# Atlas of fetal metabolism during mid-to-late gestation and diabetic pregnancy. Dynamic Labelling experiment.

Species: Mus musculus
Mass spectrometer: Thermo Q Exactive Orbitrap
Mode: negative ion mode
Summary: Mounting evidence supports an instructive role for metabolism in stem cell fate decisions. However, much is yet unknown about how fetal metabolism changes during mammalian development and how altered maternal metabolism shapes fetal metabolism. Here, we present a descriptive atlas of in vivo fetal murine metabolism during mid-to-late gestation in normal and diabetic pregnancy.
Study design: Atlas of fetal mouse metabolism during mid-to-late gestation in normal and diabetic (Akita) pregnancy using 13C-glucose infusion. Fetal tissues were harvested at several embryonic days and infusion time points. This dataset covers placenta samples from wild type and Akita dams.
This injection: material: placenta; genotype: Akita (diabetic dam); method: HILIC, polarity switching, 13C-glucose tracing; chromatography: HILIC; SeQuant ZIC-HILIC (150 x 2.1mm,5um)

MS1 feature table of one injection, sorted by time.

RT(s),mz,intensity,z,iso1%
475,449.1145,2.9e4,-,-
475,246.1446,2.8e4,-,-
475,383.1175,2.2e4,-,-
475,242.0770,1.7e4,-,-
475,381.2013,1.3e4,-,-
475,258.9200,1.1e4,-,-
479,253.0488,1.7e5,-,-
479,401.0039,1.7e5,1,14
479,377.0837,1.3e5,1,18
479,493.0245,1.1e5,-,-
479,192.0165,9.3e4,-,-
479,426.1599,8.7e4,-,-
479,120.9792,8.2e4,-,-
479,246.9668,7.1e4,-,-
479,143.0333,6.7e4,-,-
479,324.9437,5.4e4,-,-
479,194.9043,4.5e4,-,-
479,253.9911,4.2e4,-,-
479,215.0658,2.8e4,-,-
479,382.9938,2.8e4,-,-
479,201.0154,2.6e4,-,-
479,212.9532,2.2e4,-,-
479,190.9711,2.1e4,-,-
479,187.0599,1.4e4,-,-
482,243.0473,1.7e5,-,-
482,341.1071,1.5e5,1,14
482,282.0373,1.2e5,1,16
482,665.1421,9.2e4,-,-
482,427.0401,8.6e4,-,-
482,122.0231,4.0e4,-,-
482,281.0867,3.5e4,-,-
482,588.0723,3.4e4,-,-
482,151.5190,2.9e4,-,-
482,343.1231,2.4e4,-,-
482,317.1089,1.4e4,-,-
485,179.0545,1.8e5,1,7
485,464.0454,1.7e5,-,-
485,251.0023,1.6e5,-,-
485,448.1109,1.6e5,-,-
485,635.1189,1.2e5,-,-
485,791.0535,1.1e5,-,-
485,267.9569,9.5e4,-,-
485,396.1126,7.2e4,-,-
485,328.9795,5.6e4,-,-
485,337.0763,5.1e4,-,-
485,192.9893,4.1e4,-,-
485,306.0652,4.1e4,-,-
485,250.0060,3.3e4,-,-
485,489.1435,3.2e4,-,-
485,166.0130,2.9e4,-,-
485,94.9759,2.4e4,-,-
489,769.0719,1.5e5,-,-
489,202.0706,1.3e5,-,-
489,201.9847,1.3e5,-,-
489,346.9748,1.1e5,-,-
489,140.0038,1.0e5,-,-
489,511.1043,1.0e5,-,-
489,239.0330,8.7e4,-,-
489,210.9852,6.8e4,-,-
489,201.0502,6.4e4,-,-
489,404.1021,3.7e4,-,-
489,140.0012,3.7e4,-,-
489,384.0658,3.1e4,-,-
489,747.2650,2.5e4,-,-
489,263.0760,2.2e4,-,-
489,215.0547,1.8e4,-,-
489,172.9688,1.7e4,-,-
492,180.0027,1.8e5,-,-
492,217.9876,1.7e5,-,-
492,444.0298,1.7e5,-,-
492,203.0659,1.7e5,-,-
492,351.0979,1.4e5,-,-
492,263.9408,1.4e5,-,-
492,295.9650,1.4e5,-,-
492,589.0203,1.3e5,-,-
492,140.0042,1.3e5,-,-
492,198.0522,1.3e5,-,-
492,290.9664,1.2e5,-,-
492,270.9669,1.2e5,-,-
492,306.9879,1.2e5,-,-
492,241.9587,1.0e5,-,-
492,571.1252,1.0e5,-,-
492,140.0147,9.2e4,-,-
492,392.0113,8.9e4,-,-
492,228.0264,6.1e4,-,-
492,246.0717,5.3e4,-,-
492,78.9548,5.2e4,-,-
492,281.9514,5.2e4,-,-
492,399.0445,4.2e4,-,-
492,318.9855,3.3e4,-,-
492,426.0444,3.2e4,-,-
492,323.0761,3.1e4,-,-
492,313.0027,2.2e4,-,-
492,160.0235,2.2e4,-,-
492,177.9661,2.1e4,-,-
492,184.0600,2.1e4,-,-
492,323.0600,2.0e4,-,-
492,250.1436,1.8e4,-,-
495,422.9696,1.5e5,-,-
495,467.0886,1.1e5,-,-
495,105.0177,9.0e4,-,-
495,141.0074,8.8e4,-,-
495,495.0987,6.4e4,-,-
495,370.0294,5.7e4,-,-
495,163.0232,3.4e4,-,-
495,228.0611,2.9e4,-,-
495,103.0021,2.5e4,-,-
495,148.0420,2.1e4,-,-
495,94.9822,2.0e4,-,-
495,166.0164,1.9e4,-,-
499,138.9785,1.8e5,-,-
499,302.0632,9.4e4,-,-
499,231.0260,7.7e4,-,-
499,523.9965,6.7e4,-,-
499,618.9222,4.5e4,-,-
499,368.0494,4.4e4,-,-
499,316.0422,3.9e4,-,-
499,415.1008,2.9e4,-,-
499,361.9171,2.8e4,-,-
499,136.9896,2.3e4,-,-
499,275.9431,2.3e4,-,-
502,459.0290,1.7e5,-,-
502,379.9275,1.5e5,-,-
502,622.0659,1.5e5,-,-
502,266.0869,1.4e5,-,-
502,477.9038,9.2e4,-,-
502,335.9639,8.9e4,-,-
502,267.0721,8.7e4,-,-
502,455.9222,8.3e4,-,-
502,348.9689,6.2e4,-,-
502,78.9552,6.0e4,-,-
502,371.1111,5.6e4,-,-
502,663.0444,4.0e4,-,-
502,364.0633,3.6e4,-,-
502,446.9454,3.4e4,-,-
502,433.9402,2.5e4,-,-
502,421.0036,2.1e4,-,-
502,401.9095,2.0e4,-,-
502,280.0120,2.0e4,-,-
502,457.8859,1.4e4,-,-
505,371.0171,1.3e5,-,-
505,96.9714,1.1e5,-,-
505,344.0247,8.3e4,-,-
505,369.0197,7.8e4,-,-
505,173.0146,5.0e4,-,-
505,597.8623,4.7e4,-,-
505,499.8861,4.5e4,-,-
505,466.9963,4.4e4,-,-
505,273.1557,4.4e4,-,-
505,260.1235,4.0e4,-,-
508,136.9604,1.6e5,-,-
508,746.2804,1.1e5,-,-
508,414.8440,8.8e4,-,-
508,252.9717,7.5e4,-,-
508,72.9916,7.0e4,-,-
508,237.9792,6.8e4,-,-
508,356.8598,6.5e4,-,-
508,154.9945,6.2e4,-,-
508,575.8801,6.1e4,-,-
508,442.0013,6.1e4,-,-
508,673.8571,5.5e4,-,-
508,372.1157,5.0e4,-,-
508,436.8257,4.8e4,-,-
508,180.8983,4.6e4,-,-
508,196.9491,3.9e4,-,-
508,296.1211,3.9e4,-,-
508,178.9385,3.7e4,-,-
508,695.8382,3.3e4,-,-
508,136.9838,3.2e4,-,-
508,296.8934,3.2e4,-,-
508,230.9895,3.0e4,-,-
508,553.8985,3.0e4,-,-
508,539.9773,2.9e4,-,-
508,156.9472,2.4e4,-,-
508,844.2559,2.1e4,-,-
508,302.1457,1.6e4,-,-
511,189.0500,1.6e5,-,-
511,334.8778,1.4e5,-,-
511,220.8823,1.3e5,-,-
511,285.0480,1.2e5,-,-
511,532.8382,1.2e5,-,-
511,196.8932,1.0e5,-,-
511,96.9711,9.8e4,-,-
511,554.8200,9.4e4,-,-
511,318.8751,8.4e4,-,-
511,307.1497,7.3e4,-,-
511,476.9555,5.6e4,-,-
511,178.8827,5.5e4,-,-
511,254.9353,5.1e4,-,-
511,232.1287,5.0e4,-,-
511,96.9588,5.0e4,-,-
511,652.7966,4.7e4,-,-
511,401.0275,3.8e4,-,-
511,314.8788,3.8e4,-,-
511,454.8365,3.6e4,-,-
511,387.1155,2.8e4,-,-
511,190.9711,2.7e4,-,-
511,272.9463,2.6e4,-,-
511,232.9009,2.6e4,-,-
511,674.7780,2.5e4,-,-
511,134.9239,2.5e4,-,-
511,202.8716,2.2e4,-,-
511,352.8593,2.2e4,-,-
511,264.9507,2.1e4,-,-
511,152.0701,1.4e4,-,-
515,456.8440,1.2e5,-,-
515,378.9793,1.1e5,-,-
515,261.0367,1.0e5,-,-
515,220.8983,1.0e5,-,-
515,242.0325,6.3e4,-,-
515,202.1182,6.2e4,-,-
515,336.0601,5.7e4,-,-
515,158.9424,5.7e4,-,-
515,304.5778,5.3e4,-,-
515,576.8021,5.0e4,-,-
515,582.1190,4.9e4,-,-
515,276.8937,3.4e4,-,-
515,340.8569,3.4e4,-,-
515,348.0243,3.0e4,-,-
515,328.9357,2.9e4,-,-
515,422.0229,2.9e4,-,-
515,476.8177,2.7e4,-,-
515,598.7838,2.2e4,-,-
515,596.7761,1.8e4,-,-
515,152.9941,1.8e4,-,-
515,315.9561,1.6e4,-,-
515,90.0263,1.2e4,-,-
518,349.0201,1.6e5,-,-
518,133.0168,1.4e5,-,-
518,152.9846,8.8e4,-,-
518,308.9905,5.7e4,-,-
518,316.9526,5.6e4,-,-
518,396.8519,3.4e4,-,-
518,145.0496,3.3e4,-,-
518,478.8258,3.3e4,-,-
518,498.9378,3.3e4,-,-
518,274.9540,3.1e4,-,-
518,596.9143,2.5e4,-,-
518,380.8492,1.8e4,-,-
518,298.8757,1.6e4,-,-
522,314.9639,1.5e5,-,-
522,260.8911,1.0e5,-,-
522,306.0819,8.8e4,-,-
522,358.8675,3.9e4,-,-
522,602.0583,3.7e4,-,-
522,300.8835,2.9e4,-,-
522,580.0764,2.7e4,-,-
522,699.1122,2.5e4,-,-
522,286.0119,2.3e4,-,-
522,763.1883,2.2e4,-,-
522,841.0527,2.2e4,-,-
522,500.8074,1.8e4,-,-
522,133.0503,1.7e4,-,-
522,100.0024,1.2e4,-,-
525,285.0178,9.0e4,-,-
525,238.9091,7.7e4,-,-
525,235.9902,7.4e4,-,-
525,143.0445,7.1e4,-,-
525,721.0948,5.8e4,-,-
525,272.0877,5.7e4,-,-
525,526.0631,5.7e4,-,-
525,644.1775,5.5e4,-,-
525,435.1170,3.6e4,-,-
525,177.0324,3.6e4,-,-
525,241.5438,3.1e4,-,-
525,624.0404,3.0e4,-,-
525,123.9004,3.0e4,-,-
525,387.0082,2.6e4,-,-
525,408.9901,2.5e4,-,-
525,167.9428,2.3e4,-,-
525,160.9605,2.1e4,-,-
525,145.1217,1.6e4,-,-
525,138.0544,1.2e4,-,-
528,308.0973,1.5e5,-,-
528,125.0227,1.4e5,-,-
528,139.0054,1.3e5,-,-
528,320.9953,1.1e5,-,-
528,99.0072,1.1e5,-,-
528,141.0176,1.0e5,-,-
528,75.0072,9.5e4,-,-
528,252.9230,9.4e4,-,-
528,228.0475,8.8e4,-,-
528,219.0472,8.3e4,-,-
528,444.0892,7.9e4,-,-
528,159.0282,7.7e4,-,-
528,177.0389,6.0e4,-,-
528,221.0108,5.9e4,-,-
528,312.8897,5.9e4,-,-
528,342.9770,5.6e4,-,-
528,338.9871,5.1e4,-,-
528,302.9851,4.4e4,-,-
528,645.1004,4.4e4,-,-
528,228.9953,4.3e4,-,-
528,360.9690,4.1e4,-,-
528,208.0164,3.6e4,-,-
528,205.0509,3.6e4,-,-
528,421.0735,3.4e4,-,-
528,83.0123,3.1e4,-,-
528,743.0766,3.1e4,-,-
528,157.0102,3.0e4,-,-
528,183.0259,2.9e4,-,-
528,226.9949,2.8e4,-,-
528,398.1284,2.7e4,-,-
528,326.1862,2.2e4,-,-
528,295.9652,2.1e4,-,-
528,348.9536,2.1e4,-,-
528,330.9003,1.9e4,-,-
528,175.9449,1.9e4,-,-
528,145.0126,1.6e4,-,-
528,388.9641,1.4e4,-,-
532,101.0228,1.8e5,-,-
532,281.0866,1.2e5,-,-
532,230.9954,1.1e5,-,-
532,143.0333,1.1e5,-,-
532,539.1362,8.2e4,-,-
532,263.0761,7.4e4,-,-
532,97.0279,5.7e4,-,-
532,745.1775,5.1e4,-,-
532,623.1178,4.4e4,-,-
532,503.0763,4.2e4,-,-
532,271.1037,4.2e4,-,-
532,265.1468,3.6e4,-,-
532,427.0823,3.6e4,-,-
532,126.0016,3.2e4,-,-
532,679.1127,2.2e4,-,-
532,239.0023,1.8e4,-,-
532,525.0581,1.7e4,-,-
532,182.9953,1.7e4,-,-
532,184.0601,1.2e4,-,-
535,443.1385,1.5e5,1,17
535,296.0068,1.3e5,1,10
535,262.9927,6.8e4,-,-
535,246.9668,6.7e4,-,-
535,119.0332,3.6e4,-,-
535,525.1409,3.2e4,-,-
535,826.9444,2.7e4,-,-
535,373.0456,2.6e4,-,-
535,541.1326,2.5e4,-,-
535,487.1023,2.5e4,-,-
535,547.0396,1.6e4,-,-
535,283.0422,1.5e4,-,-
539,685.0036,1.7e5,-,-
539,706.9851,1.6e5,1,18
539,402.0786,9.6e4,-,-
539,630.9907,7.6e4,-,-
539,728.9677,6.6e4,-,-
539,750.9489,3.8e4,-,-
539,324.9440,3.4e4,-,-
539,603.0016,3.2e4,-,-
539,141.2623,3.0e4,-,-
539,386.0142,2.9e4,-,-
539,481.0482,2.8e4,-,-
539,150.9785,2.7e4,-,-
539,259.0113,2.7e4,-,-
539,294.0276,2.6e4,-,-
539,228.9560,2.2e4,-,-
542,447.0605,1.8e5,1,15
542,304.0595,7.9e4,-,-
542,469.0422,6.7e4,-,-
542,160.0235,1.7e4,-,-
545,772.2153,1.6e5,1,31
545,536.0662,1.6e5,-,-
545,209.0288,1.3e5,-,-
545,203.1023,7.9e4,-,-
545,387.1062,7.4e4,-,-
545,385.6038,6.8e4,-,-
545,431.0957,5.1e4,-,-
545,316.0245,5.0e4,-,-
545,200.9848,3.9e4,-,-
545,601.9658,2.8e4,-,-
545,196.9274,2.0e4,-,-
545,390.9797,1.5e4,-,-
545,103.0021,1.2e4,-,-
549,482.0072,1.5e5,-,-
549,150.0403,1.1e5,-,-
549,503.9893,9.1e4,-,-
549,440.0258,8.7e4,-,-
549,427.9945,7.7e4,-,-
549,725.1056,6.0e4,-,-
549,525.9709,5.8e4,-,-
549,547.9531,4.3e4,-,-
549,460.0259,4.2e4,-,-
549,330.0580,3.8e4,-,-
549,90.5126,2.8e4,-,-
549,400.0047,2.7e4,-,-
549,573.1357,1.9e4,-,-
549,623.9474,1.8e4,-,-
549,169.0854,1.3e4,-,-
552,383.9985,1.0e5,-,-
552,349.0525,9.5e4,-,-
552,281.0032,9.0e4,-,-
552,336.9984,7.3e4,-,-
552,622.0777,6.1e4,-,-
552,378.9792,5.9e4,-,-
552,356.9976,4.3e4,-,-
552,263.0401,3.6e4,-,-
552,168.9797,3.0e4,-,-
552,145.0502,2.3e4,-,-
552,421.9865,2.1e4,-,-
552,220.9818,1.6e4,-,-
